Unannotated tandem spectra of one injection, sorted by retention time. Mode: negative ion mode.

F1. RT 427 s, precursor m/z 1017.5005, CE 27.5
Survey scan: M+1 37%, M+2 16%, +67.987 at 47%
953.7199 8
453.3712 8
358.7984 7
287.7916 8
248.9620 15
181.2274 7
180.9743 23
176.8041 6
112.9872 100
106.9260 7
91.9775 29
89.9582 6

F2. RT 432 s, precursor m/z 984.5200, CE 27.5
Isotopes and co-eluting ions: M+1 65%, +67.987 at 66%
881.4687 15
859.9532 15
854.2882 17
754.5144 17
707.8695 15
585.0671 17
563.8001 15
459.1407 17
258.2747 18
138.9263 13
112.9874 90
96.0402 13
91.9769 100
91.9707 25

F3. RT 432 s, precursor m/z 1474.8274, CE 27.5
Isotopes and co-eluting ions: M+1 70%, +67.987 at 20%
1143.8086 100
918.2075 96
855.6866 92
784.2849 87
594.3571 80
337.7718 81
331.6670 72
154.0519 90

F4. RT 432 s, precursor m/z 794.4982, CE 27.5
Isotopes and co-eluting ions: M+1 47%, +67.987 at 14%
303.2339 100
286.0030 11
259.2449 14
253.2174 62
252.7669 9
100.0269 10
91.9767 37

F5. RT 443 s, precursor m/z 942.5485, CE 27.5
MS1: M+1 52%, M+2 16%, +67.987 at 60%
214.4968 4
184.0472 4
112.9871 100
111.7163 4
107.2835 4
101.5641 4
91.9772 21
75.8025 4

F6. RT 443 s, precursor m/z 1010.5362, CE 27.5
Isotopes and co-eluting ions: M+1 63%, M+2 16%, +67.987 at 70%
929.1988 6
852.0443 6
374.1081 7
112.9872 100
91.9759 30
85.0760 5

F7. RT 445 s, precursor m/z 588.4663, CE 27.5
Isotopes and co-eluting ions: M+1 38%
588.4675 100
449.9826 1
195.7651 1
91.9733 3

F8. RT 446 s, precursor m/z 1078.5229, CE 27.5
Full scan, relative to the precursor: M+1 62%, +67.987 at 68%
334.8188 8
268.8868 8
112.9873 100
91.9758 36
91.9708 6
81.0779 6
75.0155 7

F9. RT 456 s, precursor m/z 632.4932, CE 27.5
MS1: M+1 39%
632.4936 100
486.0157 5
364.2554 9
243.2962 5
116.8428 5
103.0881 5
91.9744 9

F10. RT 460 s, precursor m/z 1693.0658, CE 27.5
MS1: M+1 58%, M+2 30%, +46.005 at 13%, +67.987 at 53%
489.9397 99
424.2594 100
192.1223 72
184.2635 76
123.8163 60
116.7590 55

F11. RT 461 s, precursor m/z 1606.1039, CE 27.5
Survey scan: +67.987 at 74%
1443.0951 13
790.5554 14
741.5331 18
740.5276 16
720.5569 12
673.5266 19
643.1254 10
502.8503 10
444.6512 10
369.5223 9
304.2367 11
303.2334 54
280.2368 24
279.2333 100
253.2173 11
233.4442 7
181.4144 8
112.9867 10

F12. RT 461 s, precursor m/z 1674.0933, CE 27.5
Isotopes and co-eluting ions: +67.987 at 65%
888.4156 96
866.4061 100
470.9797 92
445.9485 87
372.3626 68
359.7087 78
251.5254 77
228.4638 67
201.6681 54
159.5439 51
155.2096 49
146.3153 44
138.5764 47
137.5011 44
132.1277 50
126.5005 40
118.9247 43

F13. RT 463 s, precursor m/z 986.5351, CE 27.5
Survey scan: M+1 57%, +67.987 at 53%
706.1453 3
700.8631 4
671.2560 3
553.1506 3
199.8357 3
128.1688 3
112.9872 100
91.9737 11

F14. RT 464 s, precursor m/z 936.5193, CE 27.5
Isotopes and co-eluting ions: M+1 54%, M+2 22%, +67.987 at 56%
651.1640 6
417.8029 6
121.0740 5
115.9804 6
112.9871 100
91.9774 23
91.9711 7
71.9411 5

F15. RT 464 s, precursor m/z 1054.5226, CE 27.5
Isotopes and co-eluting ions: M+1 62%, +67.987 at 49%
966.2975 5
708.4443 6
657.5372 5
466.5337 5
413.6566 5
337.7200 5
180.9750 8
152.1245 4
112.9872 100
108.9720 6
91.9769 41

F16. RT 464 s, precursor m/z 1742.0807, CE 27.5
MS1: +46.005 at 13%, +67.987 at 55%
1637.4646 86
1211.0526 100
767.4696 98
611.7000 79
445.0529 66
263.9707 61
177.4999 61
133.6170 38
122.9646 37

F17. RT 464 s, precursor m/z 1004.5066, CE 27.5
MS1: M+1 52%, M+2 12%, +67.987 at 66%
653.3759 11
486.4711 9
344.8989 10
276.0734 8
180.9740 9
112.9871 100
103.0727 9
91.9742 49

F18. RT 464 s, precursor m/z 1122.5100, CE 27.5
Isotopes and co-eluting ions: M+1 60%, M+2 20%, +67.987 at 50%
1078.1689 10
180.9738 13
167.9040 9
147.8416 7
123.0812 8
112.9873 100
93.0271 7
91.9771 41

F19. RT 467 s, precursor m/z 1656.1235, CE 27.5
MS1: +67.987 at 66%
923.8430 26
849.4542 29
791.5507 29
585.8118 27
435.0461 22
432.9347 23
427.6595 25
336.8663 25
304.2375 21
303.2330 100
279.2332 64
218.7415 17
194.9188 17
176.1144 16
151.6668 20
115.1756 11
114.7178 14

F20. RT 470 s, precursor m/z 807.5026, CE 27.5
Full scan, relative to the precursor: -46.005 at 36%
807.4954 100
794.2111 57
479.7077 57
287.2556 59
253.2169 69
241.0126 71
234.9948 53
148.8210 54
91.9740 87
61.0877 44

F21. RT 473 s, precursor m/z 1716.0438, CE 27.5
906.6186 9
858.5198 48
857.5183 100
845.0140 9
689.4618 8
553.2819 22
495.5464 8
391.2263 16
303.2325 36
255.2343 22
241.0124 30
223.0027 10
148.5596 5
130.2849 4
127.7208 5

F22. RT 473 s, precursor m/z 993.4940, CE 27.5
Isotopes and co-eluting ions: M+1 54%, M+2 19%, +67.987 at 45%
974.2382 9
878.4303 7
857.5215 100
674.7623 8
667.0040 7
553.2790 16
391.2253 26
385.1242 7
303.2324 49
255.2337 39
241.0119 31
223.0007 10
152.9971 7
91.9786 28
91.9721 28

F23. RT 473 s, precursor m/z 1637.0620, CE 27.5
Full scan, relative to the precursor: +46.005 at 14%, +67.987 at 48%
857.5218 100
812.4801 9
752.7501 11
553.2812 11
412.9142 8
391.2262 11
303.2339 27
287.5718 9
255.2321 19
241.0123 25
226.0729 6
163.2925 6
152.9974 9
146.9940 6
124.0590 5

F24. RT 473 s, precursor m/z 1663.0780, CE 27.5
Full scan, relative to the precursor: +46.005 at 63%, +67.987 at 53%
1644.9050 17
1317.1472 16
1059.3883 15
858.7477 16
857.5182 100
519.6812 13
303.2323 21
302.7923 11
255.2340 18
241.0134 13
229.0980 11
205.4134 10
171.4331 9

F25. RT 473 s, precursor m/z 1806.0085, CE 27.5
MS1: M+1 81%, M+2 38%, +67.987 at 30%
1028.7159 84
857.5258 100
618.8090 67
608.5194 80
472.2486 59
294.7654 64
278.9797 46
173.7694 45
170.3737 43
153.0737 36
146.6902 38
146.2967 43
127.5833 41

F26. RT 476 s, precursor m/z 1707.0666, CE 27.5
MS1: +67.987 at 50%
1270.1361 17
858.5201 71
857.5221 100
707.4271 13
553.2786 21
504.7207 13
391.2286 26
308.0822 10
303.2328 49
255.2332 32
241.0123 34
199.6514 9
149.9173 8
142.6932 7

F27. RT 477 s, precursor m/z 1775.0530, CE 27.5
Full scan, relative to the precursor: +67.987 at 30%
1581.0883 18
1470.9252 15
993.5569 14
858.5240 43
857.5178 100
855.5557 14
391.2265 15
304.9333 10
303.2333 15
255.2335 24
241.0115 15
228.5954 11
225.5141 10
210.9826 9
193.5191 8
192.0807 9
132.3613 7

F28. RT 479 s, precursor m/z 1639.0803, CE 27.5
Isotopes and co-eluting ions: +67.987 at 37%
858.5282 100
857.5151 100
628.8365 17
553.2793 38
303.2339 60
255.2332 49
241.0121 40
174.4348 12
152.9973 18
113.3492 9

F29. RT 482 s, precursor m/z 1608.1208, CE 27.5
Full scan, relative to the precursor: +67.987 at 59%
1150.1234 4
767.5464 12
766.5450 22
574.5104 5
527.4898 4
280.2365 18
279.2332 100
250.3635 3
169.9533 3
165.5702 2
163.9200 3
143.6535 2
142.3593 3
138.0692 3
127.2481 2

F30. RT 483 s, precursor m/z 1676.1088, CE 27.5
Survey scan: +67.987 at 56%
853.7000 45
760.4389 50
697.3301 42
662.3804 62
446.7749 40
279.2349 100
142.6634 27

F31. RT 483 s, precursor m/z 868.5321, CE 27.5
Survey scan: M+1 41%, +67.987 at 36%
602.5053 10
414.6738 13
289.8918 10
246.0504 9
112.9873 100
91.9799 9
91.9748 43

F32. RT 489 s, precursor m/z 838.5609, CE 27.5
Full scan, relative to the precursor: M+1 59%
788.1073 5
679.8625 5
639.2922 5
506.1521 4
329.2496 6
303.2331 100
267.2331 36
259.2437 5
249.2440 4
101.1050 4
91.9744 22
78.9595 4

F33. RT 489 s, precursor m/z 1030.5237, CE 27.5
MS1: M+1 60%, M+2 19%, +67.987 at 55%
444.9734 6
186.7739 6
180.9745 9
158.8017 6
112.9872 100
91.9787 11
91.9725 16

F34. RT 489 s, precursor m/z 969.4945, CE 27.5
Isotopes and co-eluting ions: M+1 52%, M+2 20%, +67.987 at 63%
833.5208 100
732.3689 14
560.3359 12
558.0249 14
466.0075 12
279.2339 35
255.2343 32
241.0120 32
162.1369 11
152.9969 20
91.9752 48

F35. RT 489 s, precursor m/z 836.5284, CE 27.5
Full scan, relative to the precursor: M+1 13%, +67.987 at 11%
836.5363 47
826.0303 31
812.0854 29
769.4270 33
720.1978 30
464.2180 27
404.6757 25
350.1352 29
295.8685 31
256.2355 32
241.0136 31
143.9669 29
91.9779 100
91.9716 58

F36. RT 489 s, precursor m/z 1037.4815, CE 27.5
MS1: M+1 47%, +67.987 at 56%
833.5178 100
279.2323 17
220.0519 17
91.9789 36
91.9726 59

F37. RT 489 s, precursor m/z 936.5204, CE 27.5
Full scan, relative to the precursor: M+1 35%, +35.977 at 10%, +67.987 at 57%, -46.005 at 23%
655.3143 13
499.8538 12
358.2916 11
342.6838 14
305.2341 14
177.8279 13
112.9872 100
110.0439 13
97.0443 10
91.9785 33
91.9723 28

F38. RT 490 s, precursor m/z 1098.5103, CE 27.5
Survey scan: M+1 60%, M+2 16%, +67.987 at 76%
211.8669 11
211.0674 10
203.8548 11
180.9740 23
112.9872 100
91.9777 44
82.0579 11

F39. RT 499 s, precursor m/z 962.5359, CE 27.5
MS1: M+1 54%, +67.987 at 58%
476.0492 12
452.8076 15
342.3871 13
194.9929 13
112.9872 100
91.9771 57

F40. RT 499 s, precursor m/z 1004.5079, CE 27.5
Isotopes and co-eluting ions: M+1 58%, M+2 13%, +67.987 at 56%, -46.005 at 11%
865.8281 18
729.2373 18
588.5984 16
425.4218 16
389.3974 17
196.9967 16
112.9870 100
91.9783 31
91.9724 30

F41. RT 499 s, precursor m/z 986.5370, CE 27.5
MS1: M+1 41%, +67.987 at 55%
697.6250 3
519.8964 3
385.9700 3
159.1370 3
125.0563 3
112.9872 100
91.9750 17

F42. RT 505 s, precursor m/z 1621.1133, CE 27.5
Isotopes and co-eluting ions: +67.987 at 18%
1145.0088 18
975.1452 17
687.5455 100
662.7189 16
659.2305 14
444.6157 13
392.2984 14
330.4634 14
327.2338 22
299.8116 14
296.4958 11
279.2336 20
255.2339 17
114.4818 8
112.9871 67

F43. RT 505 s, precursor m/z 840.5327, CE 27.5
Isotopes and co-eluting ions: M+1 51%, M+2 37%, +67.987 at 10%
729.6870 14
709.0370 12
435.1178 14
327.2332 98
283.2422 55
255.2332 100
224.0691 12
172.8267 16
91.9788 39
91.9724 52

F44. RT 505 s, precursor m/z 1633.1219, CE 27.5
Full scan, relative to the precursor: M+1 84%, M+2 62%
1630.1681 84
1098.8398 79
571.7073 70
396.4408 56
390.5277 51
327.2330 91
304.8166 51
303.2336 44
279.3351 46
279.2339 100
255.2343 90
189.2785 39
155.8927 36
154.7688 32
141.3018 33

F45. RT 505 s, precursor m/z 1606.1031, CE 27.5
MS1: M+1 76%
849.8035 48
686.0172 51
327.2317 36
277.2176 66
264.0239 37
263.7168 37
261.4255 30
255.2327 100
244.2598 31
242.4385 36
230.9875 31
223.8563 28
189.2415 28
129.8463 23
114.2272 20

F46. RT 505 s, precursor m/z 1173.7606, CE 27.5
1173.7632 100
822.4882 16
483.5076 12
257.1555 22
95.9619 11
91.9778 30

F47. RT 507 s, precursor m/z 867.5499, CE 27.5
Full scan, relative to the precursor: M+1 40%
852.8954 19
651.9074 19
472.7562 18
251.2038 18
91.9736 54
61.9884 100

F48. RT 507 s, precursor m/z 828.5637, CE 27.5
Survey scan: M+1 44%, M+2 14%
828.5648 84
557.2770 10
539.2631 41
424.2836 7
377.2109 45
304.2381 7
297.0399 9
288.2925 100
280.2372 13
279.2337 13
259.0222 5
241.2179 91
241.0124 66
223.0022 21
152.9973 22
91.9778 6
91.9729 9
78.9598 11

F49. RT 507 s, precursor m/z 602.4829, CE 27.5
602.4835 100
582.4286 6
194.0462 5
91.9766 26
74.9590 5

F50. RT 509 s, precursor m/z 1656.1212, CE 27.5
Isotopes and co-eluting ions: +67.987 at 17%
790.6909 2
790.5411 61
480.3105 20
462.2969 4
327.2333 100
327.1935 3
283.2436 38
283.2141 2
255.2334 68
255.2063 2
229.1967 5
224.0704 3
168.0438 5

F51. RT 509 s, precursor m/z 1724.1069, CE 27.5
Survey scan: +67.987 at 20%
1320.4310 73
1287.4609 63
1121.5815 75
592.1790 62
426.5814 51
403.3686 58
373.9129 53
327.2332 100
255.2340 59
248.6318 51
243.6379 42
175.4431 39
157.4100 40
147.4783 39
124.4652 32

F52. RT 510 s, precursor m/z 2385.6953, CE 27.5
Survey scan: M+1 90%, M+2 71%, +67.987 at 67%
688.5541 25
687.5476 100
477.7949 13
423.5131 12
327.2343 11
280.7714 9
250.8015 9
205.4748 7
182.8624 7
168.0438 7

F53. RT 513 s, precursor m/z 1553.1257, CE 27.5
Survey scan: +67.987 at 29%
790.5407 4
687.5457 100
327.2339 3
283.2427 3
255.2327 5
168.0441 9

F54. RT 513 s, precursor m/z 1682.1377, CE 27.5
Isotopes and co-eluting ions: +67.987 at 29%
1613.3438 8
817.5615 18
816.5643 21
791.5479 17
790.5403 21
570.4623 6
506.3282 7
480.3112 14
397.2508 6
348.4115 6
328.2386 22
327.2330 100
284.2467 8
283.2430 46
282.2535 8
281.2486 53
255.2335 39
168.0451 9

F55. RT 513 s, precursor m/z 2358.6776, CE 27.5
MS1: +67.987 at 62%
938.0683 9
688.5496 13
687.5461 100
674.9429 10
327.2329 17
255.2335 11
248.5365 5

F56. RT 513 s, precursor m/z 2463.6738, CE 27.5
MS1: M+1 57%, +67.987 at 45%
1278.7968 27
910.6254 27
791.5487 55
790.5419 51
722.6198 38
327.2335 100
283.2450 41
255.2340 78
213.1889 15
212.9787 18

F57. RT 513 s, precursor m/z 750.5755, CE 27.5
741.5113 3
690.5576 36
689.5524 4
452.2796 6
431.4934 3
303.2330 5
255.2334 100
227.2247 3
227.2023 70
226.1443 2
170.0485 3
169.0474 3
168.0444 16
150.9979 2
91.9763 19
80.0485 2
78.9593 5
72.9275 2

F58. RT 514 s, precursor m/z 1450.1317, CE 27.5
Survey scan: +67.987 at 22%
1310.4176 10
1310.1125 11
915.0982 10
818.0207 11
687.5464 100
185.8841 9
168.0446 13

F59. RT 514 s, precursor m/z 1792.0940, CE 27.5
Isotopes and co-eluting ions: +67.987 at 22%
1334.1086 100
928.8808 84
666.1348 77
591.2762 68
495.9589 76
368.5343 68
324.3926 63
322.4057 65
311.1898 59
296.8306 66
257.2281 59
235.7959 57
203.4699 49
157.4685 46
152.4351 45

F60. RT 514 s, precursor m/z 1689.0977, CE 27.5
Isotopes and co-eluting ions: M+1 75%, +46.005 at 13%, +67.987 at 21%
1519.7944 100
868.3098 96
744.6876 92
723.8412 82
632.1136 78
422.9292 66
321.8894 72
300.0173 67
238.4986 60
215.8019 59
126.1711 42

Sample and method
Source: Mus musculus
MS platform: Thermo Q Exactive Orbitrap
Study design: Mice on different diets (control, high-fat diet, linoleic acid-enriched diet) were treated with dimethyl fumarate or vehicle in an EAE model of multiple sclerosis. Plasma lipidomics tests how diet changes the response to dimethyl fumarate.
Run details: medium: control diet; treatment: dimethyl fumarate; material: blood plasma; diet: ctrl; chromatography: Reversed phase; Thermo Acclaim C30 (150 x 2.1mm,3um)
Study: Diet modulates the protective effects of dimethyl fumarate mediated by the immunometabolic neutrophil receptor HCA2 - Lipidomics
